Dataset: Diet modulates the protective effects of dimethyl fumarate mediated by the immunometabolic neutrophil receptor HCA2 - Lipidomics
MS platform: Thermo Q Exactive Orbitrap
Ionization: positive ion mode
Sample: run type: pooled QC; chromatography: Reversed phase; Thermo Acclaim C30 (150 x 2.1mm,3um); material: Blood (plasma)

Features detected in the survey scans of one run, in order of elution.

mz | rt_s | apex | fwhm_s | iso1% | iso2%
1488.093 | 523 | 9.6e6 | 13 | 60 | -
625.517 | 523 | 9.4e6 | 17 | - | -
1536.092 | 523 | 6.8e6 | 10 | - | -
826.595 | 523 | 4.0e6 | 17 | - | -
797.586 | 523 | 3.2e6 | 21 | - | -
1586.612 | 526 | 7.3e6 | 21 | - | -
1520.206 | 526 | 5.9e6 | 14 | 94 | -
2318.665 | 526 | 3.9e6 | 29 | - | -
1606.101 | 526 | 3.8e6 | 18 | 105 | 45
1976.901 | 526 | 3.7e6 | 27 | - | -
1195.328 | 526 | 2.6e6 | 17 | 191 | -
1655.108 | 526 | 2.1e6 | 10 | - | -
1955.408 | 530 | 1.3e7 | 11 | 147 | -
1966.900 | 530 | 1.2e7 | 11 | - | -
1576.122 | 530 | 1.2e7 | 15 | 36 | -
2346.187 | 530 | 1.1e7 | 11 | 302 | -
1548.089 | 530 | 1.1e7 | 11 | 37 | -
2348.199 | 530 | 7.9e6 | 18 | - | -
623.503 | 530 | 7.5e6 | 15 | 43 | -
2367.673 | 530 | 6.9e6 | 21 | - | -
1575.119 | 530 | 5.9e6 | 15 | - | -
1978.393 | 530 | 5.4e6 | 15 | - | -
2365.667 | 530 | 1.8e6 | 31 | - | -
391.529 | 530 | 1.6e6 | 18 | - | -
1526.126 | 534 | 9.6e6 | 11 | 26 | -
575.502 | 534 | 4.9e6 | 18 | - | -
2306.679 | 534 | 3.3e6 | 25 | - | -
1573.101 | 538 | 7.3e6 | 29 | - | -
2324.696 | 541 | 1.1e7 | 32 | 75 | -
2321.179 | 541 | 5.1e6 | 29 | - | -
1490.111 | 544 | 9.8e6 | 14 | 94 | 40
1527.111 | 544 | 8.1e6 | 24 | 137 | -
1909.424 | 544 | 6.5e6 | 14 | - | -
1932.916 | 544 | 6.1e6 | 32 | - | -
2288.705 | 544 | 4.0e6 | 14 | - | -
1148.337 | 544 | 3.3e6 | 14 | 129 | -
2305.669 | 544 | 1.6e6 | 29 | - | -
1515.926 | 548 | 1.4e7 | 14 | 105 | -
1917.388 | 548 | 1.2e7 | 14 | 123 | -
2296.172 | 548 | 1.1e7 | 14 | 247 | -
2295.673 | 548 | 1.1e7 | 14 | - | -
705.588 | 548 | 1.0e7 | 17 | 31 | -
379.027 | 548 | 7.1e6 | 14 | - | -
379.278 | 548 | 6.0e6 | 14 | - | -
758.701 | 548 | 5.3e6 | 17 | - | -
1568.596 | 552 | 1.2e7 | 17 | - | -
2321.683 | 552 | 1.2e7 | 21 | 222 | -
1551.620 | 552 | 1.0e7 | 28 | 144 | -
1538.608 | 552 | 9.5e6 | 11 | 83 | 101
1929.895 | 552 | 8.3e6 | 17 | 160 | -
1948.890 | 552 | 7.6e6 | 13 | - | -
2308.682 | 552 | 7.5e6 | 24 | 183 | -
1942.897 | 552 | 6.7e6 | 21 | 151 | -
2301.699 | 552 | 6.2e6 | 17 | - | -
1159.332 | 552 | 6.0e6 | 21 | 112 | -
1935.888 | 552 | 5.7e6 | 13 | 118 | -
1529.134 | 552 | 5.6e6 | 20 | - | -
2334.695 | 552 | 5.6e6 | 24 | 146 | -
796.521 | 552 | 3.8e6 | 17 | - | -
2307.675 | 552 | 3.1e6 | 32 | - | -
1564.629 | 555 | 1.3e7 | 24 | 230 | -
2348.703 | 555 | 1.1e7 | 24 | 78 | -
1956.416 | 555 | 1.1e7 | 24 | 96 | 48
1594.613 | 555 | 8.3e6 | 10 | - | -
2326.712 | 555 | 6.3e6 | 17 | 59 | 39
1172.338 | 555 | 6.1e6 | 17 | 145 | -
1949.391 | 555 | 5.8e6 | 20 | - | -
1961.896 | 555 | 5.2e6 | 13 | - | -
1942.904 | 555 | 4.9e6 | 31 | 209 | -
1161.349 | 555 | 2.8e6 | 17 | 99 | -
1956.918 | 559 | 1.1e7 | 24 | 58 | -
770.567 | 559 | 1.1e7 | 21 | 48 | -
833.587 | 559 | 1.1e7 | 24 | - | -
1579.148 | 559 | 8.5e6 | 25 | - | -
1577.136 | 559 | 7.4e6 | 17 | 158 | -
2349.205 | 559 | 6.1e6 | 24 | - | -
1968.921 | 559 | 5.6e6 | 10 | 120 | -
1185.343 | 559 | 4.8e6 | 17 | 151 | -
1579.646 | 559 | 3.9e6 | 17 | - | -
1590.644 | 559 | 3.7e6 | 14 | - | -
2362.712 | 559 | 3.6e6 | 14 | - | -
651.531 | 559 | 3.4e6 | 17 | - | -
1955.410 | 559 | 2.8e6 | 14 | - | -
1994.911 | 559 | 1.6e6 | 14 | - | -
1550.114 | 562 | 1.3e7 | 14 | 104 | -
854.572 | 562 | 6.1e6 | 10 | - | -
816.590 | 562 | 5.3e6 | 14 | 62 | -
781.620 | 562 | 2.0e6 | 14 | - | -
717.591 | 565 | 1.0e7 | 14 | 42 | -
842.626 | 565 | 9.9e6 | 13 | 56 | 18
846.597 | 565 | 5.0e6 | 14 | 58 | -
1588.123 | 565 | 4.6e6 | 24 | - | -
1559.172 | 569 | 1.1e7 | 10 | 129 | -
1533.156 | 569 | 8.8e6 | 10 | - | -
1614.143 | 569 | 4.8e6 | 16 | 96 | -
690.541 | 569 | 3.2e6 | 17 | - | -
868.639 | 569 | 2.7e6 | 14 | - | -
1592.645 | 569 | 1.2e6 | 35 | - | -
575.502 | 572 | 1.2e7 | 18 | 36 | -
1505.213 | 572 | 1.1e7 | 10 | - | -
